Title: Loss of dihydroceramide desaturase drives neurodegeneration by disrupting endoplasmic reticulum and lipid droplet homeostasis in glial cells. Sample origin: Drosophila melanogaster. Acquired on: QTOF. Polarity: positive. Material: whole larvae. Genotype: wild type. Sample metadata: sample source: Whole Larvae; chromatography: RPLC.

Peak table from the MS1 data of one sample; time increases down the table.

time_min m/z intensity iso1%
8.58 770.667 2.0e3 56
8.58 349.313 1.7e3 -
8.58 712.587 1.5e3 -
8.58 348.311 8.3e3 21
8.58 713.585 5.9e3 40
8.58 683.543 5.7e3 47
8.58 396.897 5.4e3 -
8.58 369.243 4.8e3 25
8.58 685.576 3.7e3 -
8.58 399.259 2.2e3 -
8.58 706.506 2.0e3 -
8.58 529.218 1.9e3 42
8.59 690.528 6.4e3 -
8.59 727.601 3.4e3 -
8.59 551.201 2.5e3 -
8.59 756.652 2.0e3 -
8.59 690.997 1.4e3 -
8.60 452.394 5.5e3 28
8.60 425.214 3.6e3 -
8.61 689.493 1.0e4 69
8.71 343.147 1.6e3 -
8.73 266.244 2.7e3 -
8.77 413.324 1.4e3 -
8.78 225.209 4.1e3 21
8.78 408.368 4.0e3 30
8.78 430.389 1.8e3 37
8.80 241.222 3.5e3 -
8.84 202.925 1.6e3 -
8.85 113.081 1.4e3 -
8.86 1136.608 1.7e3 184
8.88 355.242 1.8e3 -
8.90 240.229 2.1e3 -
8.92 730.567 1.7e3 42
8.93 1184.844 1.5e3 65
8.93 458.421 1.5e3 43
8.94 364.342 2.1e3 -
8.98 110.071 2.1e3 -
9.02 1140.817 1.9e3 61
9.04 686.541 2.0e3 -
9.08 418.878 4.5e3 -
